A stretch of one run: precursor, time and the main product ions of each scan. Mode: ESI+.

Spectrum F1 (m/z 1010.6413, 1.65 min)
496.336  2; 518.318  18; 519.329  2; 534.294  2; 544.330  2; 544.347  2; 762.969  3; 811.500  1;
993.715  2; 1010.654  100

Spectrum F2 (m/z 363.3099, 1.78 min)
89.061  17; 133.086  46; 195.122  95; 242.989  17; 251.046  43; 281.188  21; 303.219  49; 328.263  16;
346.002  34; 363.305  100

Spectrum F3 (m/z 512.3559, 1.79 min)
133.085  11; 184.073  44; 185.078  23; 186.077  15; 327.202  43; 441.373  13; 459.385  22; 477.394  38;
495.397  100; 512.354  80

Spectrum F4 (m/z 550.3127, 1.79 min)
59.062  4; 119.086  10; 133.063  4; 149.021  4; 184.073  19; 237.164  11; 433.156  4; 491.246  9;
533.292  44; 550.311  100

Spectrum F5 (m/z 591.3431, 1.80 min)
59.063  53; 494.401  28; 511.419  43; 511.444  29; 531.343  38; 533.336  56; 533.352  29; 556.449  60;
573.397  79; 573.456  100

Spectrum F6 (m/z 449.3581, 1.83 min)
59.063  11; 319.188  13; 385.346  7; 403.343  11; 403.363  32; 413.335  9; 413.349  6; 431.351  44;
432.181  5; 449.353  100

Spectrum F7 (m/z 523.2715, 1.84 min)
59.062  10; 104.107  23; 105.111  6; 124.999  5; 184.072  100; 185.075  26; 340.295  6; 505.347  64;
521.690  5; 523.267  33

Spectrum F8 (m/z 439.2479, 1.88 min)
135.080  4; 207.099  4; 263.127  4; 319.194  100; 320.198  4; 379.217  18; 439.246  53

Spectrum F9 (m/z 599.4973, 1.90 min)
59.062  6; 319.194  100; 337.209  4; 599.494  60

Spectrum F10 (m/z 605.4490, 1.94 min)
59.061  5; 302.141  6; 325.210  100; 326.219  13; 327.223  7; 509.306  4; 520.317  3

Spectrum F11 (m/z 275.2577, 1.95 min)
95.090  16; 98.978  41; 113.947  18; 154.977  28; 157.102  28; 162.944  28; 215.094  32; 240.106  17;
256.965  100; 257.260  35

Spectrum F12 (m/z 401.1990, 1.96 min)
88.111  2; 319.195  6; 341.096  3; 341.176  3; 341.196  11; 343.203  2; 383.332  3; 384.217  3;
384.345  3; 401.198  100

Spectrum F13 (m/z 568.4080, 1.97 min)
184.073  12; 492.345  6; 510.356  100; 568.408  17

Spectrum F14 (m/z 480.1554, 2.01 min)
207.032  36; 223.063  68; 266.998  10; 281.050  100; 297.083  56; 355.071  32; 371.101  38; 445.123  19;
463.130  54; 480.155  18

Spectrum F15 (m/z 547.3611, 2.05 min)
59.062  33; 487.316  1; 531.274  5; 545.530  2; 547.359  100

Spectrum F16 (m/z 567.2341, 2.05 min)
59.063  10; 377.359  3; 447.273  3; 525.241  2; 526.250  5; 531.448  2; 532.442  2; 549.440  6;
550.467  3; 567.238  100

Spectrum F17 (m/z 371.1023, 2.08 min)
59.063  35; 73.048  14; 250.972  29; 267.002  68; 330.251  24; 353.308  19; 354.309  31; 355.068  96;
355.087  27; 371.104  100

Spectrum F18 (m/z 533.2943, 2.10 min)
119.085  100; 120.090  55; 121.092  14; 133.063  22; 134.067  12; 264.131  8; 398.199  13; 399.208  26;
413.189  19; 474.269  34

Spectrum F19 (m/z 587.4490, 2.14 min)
99.088  22; 280.232  19; 281.253  27; 318.281  24; 527.320  22; 528.190  16; 531.127  100; 534.459  55;
552.480  53; 570.487  34

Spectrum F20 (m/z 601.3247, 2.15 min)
71.062  14; 345.205  2; 345.227  1; 377.190  1; 416.257  1; 533.292  1; 583.369  1; 583.382  1;
583.497  1; 601.326  100

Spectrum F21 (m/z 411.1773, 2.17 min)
133.067  53; 296.187  8; 310.171  70; 351.201  5; 351.209  7; 351.249  7; 370.129  6; 370.200  6;
393.343  10; 411.180  100

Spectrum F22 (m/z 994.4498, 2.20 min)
377.093  18; 433.157  35; 464.309  19; 489.217  100; 506.245  42; 546.344  16; 546.362  14; 553.271  11;
934.360  12; 994.437  79

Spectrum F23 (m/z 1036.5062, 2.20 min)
397.194  7; 411.173  3; 531.277  100; 547.270  7; 548.302  61; 1036.509  95

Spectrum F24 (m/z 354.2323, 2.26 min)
295.193  100; 296.199  9; 313.206  8; 336.230  3; 337.272  6; 354.236  25

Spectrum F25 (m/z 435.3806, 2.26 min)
59.062  46; 137.125  12; 229.003  28; 279.245  28; 353.142  16; 353.238  26; 377.199  69; 389.328  16;
399.319  37; 417.338  100

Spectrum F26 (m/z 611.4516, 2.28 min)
279.233  13; 280.233  13; 295.194  82; 355.218  10; 524.370  39; 551.433  100; 558.459  35; 576.464  49;
576.489  18; 594.482  79

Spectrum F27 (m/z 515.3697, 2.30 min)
247.166  11; 265.177  17; 273.184  11; 291.194  7; 293.203  3; 411.171  4; 455.166  3; 480.410  3;
498.416  2; 515.371  100

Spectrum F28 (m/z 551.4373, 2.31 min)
59.062  11; 119.085  27; 120.090  15; 184.074  14; 238.163  11; 295.197  40; 491.346  14; 533.272  12;
533.449  16; 534.290  100

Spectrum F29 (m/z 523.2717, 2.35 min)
59.063  10; 184.069  4; 403.212  9; 451.390  3; 463.216  4; 469.384  3; 487.418  7; 505.423  18;
506.352  4; 523.273  100

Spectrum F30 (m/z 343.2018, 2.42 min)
163.075  7; 301.134  11; 301.148  6; 302.053  3; 302.146  88; 325.202  12; 325.284  4; 326.245  4;
326.312  6; 343.203  100

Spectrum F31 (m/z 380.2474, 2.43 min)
102.129  34; 149.027  6; 170.996  5; 185.010  4; 251.043  5; 321.212  100; 337.167  4; 339.188  26;
363.304  4; 380.251  46

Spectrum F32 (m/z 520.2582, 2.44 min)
147.019  8; 321.031  28; 377.088  100; 433.155  32; 447.174  4; 467.396  5; 503.233  95; 503.308  4;
503.412  12; 520.264  38

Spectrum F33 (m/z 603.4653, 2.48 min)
321.210  90; 603.463  100

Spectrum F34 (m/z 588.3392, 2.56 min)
219.173  3; 245.228  2; 281.245  12; 299.253  5; 317.267  6; 370.164  2; 370.178  3; 553.479  2;
571.491  15; 588.341  100

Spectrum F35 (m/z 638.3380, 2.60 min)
337.025  7; 338.029  3; 393.089  6; 394.089  5; 470.121  4; 525.182  9; 526.185  26; 581.242  18;
582.247  100; 621.314  5

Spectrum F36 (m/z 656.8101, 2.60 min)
527.186  9; 581.237  29; 582.248  11; 583.246  39; 584.244  6; 637.304  72; 639.312  100; 640.313  31;
654.332  14; 656.811  29

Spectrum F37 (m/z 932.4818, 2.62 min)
581.242  12; 637.307  100; 654.332  54; 932.486  12

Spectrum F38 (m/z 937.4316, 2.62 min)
301.141  33; 659.287  94; 937.441  100

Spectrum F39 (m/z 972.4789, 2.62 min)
581.240  17; 637.304  100; 638.309  20; 654.331  38; 655.334  6; 972.481  29

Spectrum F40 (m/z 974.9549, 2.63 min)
581.243  15; 637.306  100; 638.310  19; 639.315  6; 654.326  26; 655.340  5; 659.287  72; 660.290  10;
966.443  5; 974.957  87

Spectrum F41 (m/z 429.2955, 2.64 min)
309.212  27; 310.214  3; 312.295  1; 327.227  3; 369.213  1; 369.234  10; 369.268  4; 412.342  3;
429.297  100

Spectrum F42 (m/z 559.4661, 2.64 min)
279.246  1; 313.253  2; 319.260  1; 341.266  2; 499.343  2; 523.440  5; 523.465  6; 541.453  7;
542.451  3; 559.473  100

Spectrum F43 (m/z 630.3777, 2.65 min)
100.113  7; 119.088  8; 263.128  6; 355.069  7; 397.196  5; 411.175  5; 531.268  23; 531.292  15;
613.498  4; 630.380  100

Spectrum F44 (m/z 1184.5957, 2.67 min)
397.202  4; 531.275  100; 548.300  11; 637.305  13; 654.334  6; 1184.600  66

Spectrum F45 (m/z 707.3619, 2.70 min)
71.061  13; 219.174  2; 429.231  4; 429.243  2; 647.190  3; 647.375  7; 647.440  3; 659.282  5;
690.535  3; 707.359  100

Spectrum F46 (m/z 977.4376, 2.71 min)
341.169  3; 341.260  7; 369.291  10; 553.281  5; 659.289  71; 660.274  6; 675.266  4; 917.051  3;
917.340  6; 977.438  100

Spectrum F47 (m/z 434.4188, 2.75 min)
88.113  74; 322.034  18; 377.094  14; 378.096  36; 399.327  23; 416.354  15; 417.149  12; 417.220  20;
417.377  19; 434.416  100

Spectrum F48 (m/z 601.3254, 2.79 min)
71.062  24; 199.022  4; 321.257  3; 323.293  5; 416.264  5; 481.213  3; 583.463  12; 583.489  4;
592.925  9; 601.332  100

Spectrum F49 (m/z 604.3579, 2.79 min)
74.098  11; 323.274  3; 324.276  5; 325.274  13; 326.275  12; 441.315  4; 531.265  5; 563.256  3;
587.459  3; 604.365  100

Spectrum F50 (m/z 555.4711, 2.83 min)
223.064  16; 224.066  12; 266.997  13; 268.001  12; 282.049  16; 355.073  24; 356.072  42; 371.101  31;
372.107  62; 555.474  100

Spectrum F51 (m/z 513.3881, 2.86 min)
89.061  4; 133.088  7; 177.115  6; 384.236  7; 392.753  3; 453.319  8; 478.401  3; 504.878  37;
505.382  7; 513.389  100

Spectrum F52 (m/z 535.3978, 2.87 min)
133.086  4; 177.113  3; 238.193  2; 319.199  3; 406.256  2; 499.445  3; 518.426  4; 526.889  20;
527.384  2; 535.398  100

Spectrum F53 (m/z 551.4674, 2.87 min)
119.084  4; 133.064  4; 279.232  5; 487.444  4; 497.442  6; 515.449  7; 533.453  50; 534.281  19;
534.430  5; 551.463  100

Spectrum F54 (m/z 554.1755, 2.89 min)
207.032  11; 223.063  26; 266.998  20; 281.051  22; 297.083  7; 355.071  71; 371.102  100; 519.140  6;
537.152  12; 554.176  31

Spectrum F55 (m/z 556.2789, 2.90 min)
159.080  14; 223.064  15; 283.049  12; 355.071  18; 356.071  14; 357.068  54; 371.103  26; 372.102  17;
373.099  80; 539.256  100

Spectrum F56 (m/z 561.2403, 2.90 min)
319.214  1; 423.340  1; 543.382  1; 543.468  1; 543.482  2; 559.348  1; 559.444  1; 561.237  100

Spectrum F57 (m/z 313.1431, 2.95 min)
91.055  79; 111.119  4; 149.023  100; 205.084  28; 239.066  6; 295.183  16; 295.294  4; 296.189  5;
296.207  4; 313.146  56

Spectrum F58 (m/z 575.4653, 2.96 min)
149.021  10; 205.083  8; 206.088  6; 279.160  13; 280.164  16; 433.152  15; 521.434  6; 539.439  9;
557.450  35; 575.470  100

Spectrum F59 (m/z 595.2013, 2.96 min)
59.062  15; 317.110  3; 423.386  3; 524.451  5; 542.472  4; 559.470  3; 560.475  25; 577.487  7;
578.490  18; 595.205  100

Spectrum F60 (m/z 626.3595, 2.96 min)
88.112  14; 433.365  5; 433.375  4; 591.442  2; 591.486  2; 609.366  4; 609.466  3; 609.495  6;
609.520  2; 626.358  100

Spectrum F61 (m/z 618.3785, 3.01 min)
88.078  2; 88.112  31; 337.236  5; 338.230  3; 435.167  5; 531.263  6; 531.291  2; 545.266  1;
601.529  2; 618.377  100

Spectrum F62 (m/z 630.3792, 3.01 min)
100.112  11; 119.083  9; 220.181  2; 397.198  5; 411.179  4; 518.998  3; 531.277  33; 589.417  3;
598.450  3; 630.378  100

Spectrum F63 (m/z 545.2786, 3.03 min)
183.041  11; 229.003  28; 379.109  9; 435.169  100; 545.280  50

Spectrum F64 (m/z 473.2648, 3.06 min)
59.063  14; 88.115  5; 220.180  2; 413.258  3; 420.390  3; 455.376  2; 473.266  100

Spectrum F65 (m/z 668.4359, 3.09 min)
59.062  9; 309.212  11; 310.210  8; 323.222  10; 324.232  8; 384.255  8; 608.503  12; 651.335  4;
651.505  12; 668.441  100

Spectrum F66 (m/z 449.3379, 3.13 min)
59.063  25; 104.991  3; 117.009  3; 147.017  2; 243.018  13; 367.283  44; 389.251  10; 389.270  6;
417.163  5; 449.344  100

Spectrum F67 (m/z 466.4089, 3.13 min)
239.150  12; 323.228  15; 324.230  22; 405.229  8; 406.230  59; 431.264  31; 431.357  24; 449.268  11;
449.384  82; 466.406  100

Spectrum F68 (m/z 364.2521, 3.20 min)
85.100  4; 253.252  5; 254.257  8; 255.260  8; 323.228  86; 327.287  10; 328.295  6; 329.294  100;
341.237  6; 347.309  74

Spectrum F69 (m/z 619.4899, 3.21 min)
337.239  1; 339.251  11; 617.357  1; 619.492  100

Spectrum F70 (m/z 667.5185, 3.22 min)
309.209  14; 323.224  13; 327.215  1; 365.237  1; 383.244  3; 415.279  1; 607.496  11; 667.520  100

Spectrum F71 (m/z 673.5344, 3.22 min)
329.244  100; 367.283  18; 389.260  7; 613.504  8; 673.535  99

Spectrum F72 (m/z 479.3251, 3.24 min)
59.062  19; 88.113  9; 89.116  2; 309.209  4; 419.217  2; 443.283  2; 443.333  2; 443.389  2;
461.409  6; 479.323  100

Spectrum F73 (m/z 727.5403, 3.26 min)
309.210  12; 323.222  12; 383.251  6; 443.266  18; 607.495  19; 667.520  100; 668.487  4; 683.408  4;
683.438  4; 727.544  16

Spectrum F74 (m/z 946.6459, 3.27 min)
602.354  100; 619.479  4; 842.425  7; 886.528  3; 946.643  19

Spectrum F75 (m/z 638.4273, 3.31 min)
59.063  12; 165.031  2; 297.125  1; 353.189  4; 354.191  5; 526.215  4; 581.278  2; 582.281  19;
621.313  3; 638.426  100

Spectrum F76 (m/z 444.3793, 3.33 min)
59.063  30; 310.208  3; 323.234  4; 324.232  15; 363.326  3; 381.368  5; 384.256  5; 409.369  6;
427.376  9; 444.380  100

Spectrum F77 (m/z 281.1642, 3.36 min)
121.030  5; 122.031  4; 123.036  5; 149.023  66; 150.026  86; 151.028  100; 206.089  8; 207.091  19;
281.167  26

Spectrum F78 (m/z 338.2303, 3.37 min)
59.062  100; 60.066  24; 60.086  12; 88.114  4; 98.980  3; 149.020  9; 279.095  11; 279.156  7;
291.263  5; 291.282  7

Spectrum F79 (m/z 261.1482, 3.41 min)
98.976  100; 140.001  21; 141.005  15; 158.993  17; 159.027  21; 159.991  21; 160.016  10; 160.035  40;
201.071  12; 261.146  9

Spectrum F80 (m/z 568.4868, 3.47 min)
279.231  22; 433.363  12; 497.432  24; 515.434  24; 515.458  27; 533.451  100; 551.368  15; 551.450  33;
551.477  24; 568.487  69

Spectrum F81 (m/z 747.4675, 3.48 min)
506.195  37; 548.311  6; 562.263  34; 600.313  10; 618.316  100; 618.363  6; 674.382  52; 687.322  7;
730.430  7; 730.458  21

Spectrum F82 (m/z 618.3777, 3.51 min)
88.112  14; 281.242  1; 441.311  1; 455.360  1; 506.188  1; 531.260  1; 558.184  1; 559.149  1;
609.918  2; 618.380  100

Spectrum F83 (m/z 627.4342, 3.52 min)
59.062  5; 301.138  4; 413.264  5; 507.214  1; 567.328  2; 567.369  2; 567.392  4; 595.434  3;
610.478  1; 627.434  100

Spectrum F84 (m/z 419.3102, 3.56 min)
71.087  16; 149.023  100; 275.165  22; 301.134  17; 337.244  22; 358.953  17; 384.314  20; 384.360  17;
401.341  90; 402.360  28

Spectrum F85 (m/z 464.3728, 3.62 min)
74.098  44; 165.090  100; 181.020  5; 267.268  5; 423.320  7; 429.070  5; 429.372  97; 447.286  56;
447.370  6; 464.379  80

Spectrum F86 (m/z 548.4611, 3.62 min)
119.084  21; 251.202  26; 279.231  47; 317.110  16; 397.192  22; 411.203  12; 513.431  24; 531.272  100;
531.439  100; 548.467  90

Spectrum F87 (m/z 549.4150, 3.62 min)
133.083  8; 177.113  4; 265.166  3; 406.248  5; 414.766  4; 489.259  7; 532.426  4; 540.902  34;
541.410  7; 549.418  100

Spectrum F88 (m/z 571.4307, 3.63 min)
89.061  4; 133.086  5; 177.113  3; 341.345  3; 385.369  2; 413.265  4; 436.771  2; 562.914  23;
563.420  2; 571.428  100

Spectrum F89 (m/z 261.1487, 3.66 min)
98.978  100; 99.979  45; 140.001  39; 141.001  61; 158.998  50; 159.033  44; 160.004  24; 160.030  54;
220.050  49; 244.127  29

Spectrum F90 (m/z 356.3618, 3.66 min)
59.063  77; 88.114  7; 114.095  6; 253.145  23; 298.308  39; 321.310  14; 338.348  7; 339.302  7;
339.323  60; 356.362  100

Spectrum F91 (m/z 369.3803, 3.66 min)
57.073  2; 135.116  3; 193.198  3; 266.984  7; 301.136  2; 309.201  2; 324.329  63; 369.381  100

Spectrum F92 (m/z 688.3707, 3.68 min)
149.021  25; 150.027  20; 279.158  23; 391.281  56; 392.290  29; 393.290  21; 549.265  34; 551.269  23;
671.354  44; 688.369  100

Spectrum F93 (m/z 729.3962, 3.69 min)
59.065  9; 625.347  3; 669.410  2; 729.392  100

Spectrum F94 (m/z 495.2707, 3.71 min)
413.265  100; 465.181  3; 477.227  4; 495.268  14

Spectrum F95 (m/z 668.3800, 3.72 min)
353.183  6; 595.301  8; 651.359  100; 668.387  21

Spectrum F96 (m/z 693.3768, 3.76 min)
59.062  3; 301.142  6; 302.143  7; 303.147  4; 413.267  11; 414.269  24; 415.272  22; 633.434  2;
691.165  1; 693.385  100

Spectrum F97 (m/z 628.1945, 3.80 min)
223.063  24; 266.999  19; 281.052  20; 341.017  19; 355.070  86; 371.101  100; 429.088  16; 445.120  30;
593.157  8; 628.195  70

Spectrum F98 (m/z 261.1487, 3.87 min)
98.976  100; 99.980  42; 140.001  55; 141.007  42; 158.994  36; 159.033  63; 160.041  13; 200.936  10;
201.058  15; 220.103  11

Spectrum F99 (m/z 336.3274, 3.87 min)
59.063  28; 69.076  7; 95.085  12; 121.106  6; 149.027  7; 216.957  6; 235.211  6; 301.287  13;
319.298  59; 336.323  100

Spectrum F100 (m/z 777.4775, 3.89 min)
219.174  94; 306.115  30; 524.286  24; 648.314  51; 648.339  39; 704.376  43; 717.487  20; 742.437  30;
759.513  19; 777.476  100

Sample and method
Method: reversed-phase LC-MS QTOF positive mode
Run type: pooled QC
Data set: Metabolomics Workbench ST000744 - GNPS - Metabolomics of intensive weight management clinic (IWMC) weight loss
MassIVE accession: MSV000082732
